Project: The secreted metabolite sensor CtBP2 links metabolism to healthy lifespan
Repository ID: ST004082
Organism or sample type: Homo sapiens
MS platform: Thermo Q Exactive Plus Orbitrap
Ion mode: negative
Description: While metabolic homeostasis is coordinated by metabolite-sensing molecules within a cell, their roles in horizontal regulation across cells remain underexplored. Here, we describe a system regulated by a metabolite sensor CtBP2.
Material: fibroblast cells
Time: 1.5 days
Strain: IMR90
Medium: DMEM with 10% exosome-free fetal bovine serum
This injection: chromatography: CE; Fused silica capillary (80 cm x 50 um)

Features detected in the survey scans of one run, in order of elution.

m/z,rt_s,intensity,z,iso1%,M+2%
76.970,492,1.7e4,-,-,-
176.936,492,3.3e4,-,-,-
75.562,493,1.8e4,-,-,-
586.854,493,1.7e4,-,-,-
244.985,493,6.0e3,-,-,-
108.996,493,3.5e4,-,-,-
169.992,493,1.3e4,-,-,-
283.104,493,5.0e3,-,-,-
245.114,494,1.5e4,1,10,-
133.051,494,8.8e3,-,-,-
203.067,494,7.7e3,-,-,-
314.905,494,6.5e3,-,-,-
610.799,494,2.9e4,-,-,-
456.075,494,1.1e4,2,39,-
158.925,494,1.0e4,-,-,-
488.877,495,2.9e4,-,-,-
76.970,495,1.8e4,-,-,-
432.856,495,9.5e3,-,-,-
108.996,495,3.7e4,-,-,-
176.936,495,3.3e4,-,-,-
217.083,495,2.3e4,1,8,-
216.928,495,1.1e4,-,-,-
98.974,495,7.1e3,-,-,-
292.914,495,5.7e3,-,-,-
409.145,495,4.9e3,-,-,-
144.992,496,5.6e3,-,-,-
510.858,496,5.9e3,-,-,-
390.900,497,6.2e4,-,-,-
145.050,497,5.4e3,-,-,-
180.522,498,9.1e3,-,-,-
414.845,498,7.4e3,-,-,-
362.050,498,6.0e4,1,10,-
460.027,498,1.3e4,1,13,-
129.056,498,7.6e3,-,-,-
254.913,498,7.0e3,-,-,-
558.004,498,6.2e3,-,-,-
512.822,499,2.1e4,-,-,-
231.098,499,1.6e4,1,8,-
209.990,499,4.9e3,-,-,-
334.879,499,1.6e4,-,-,-
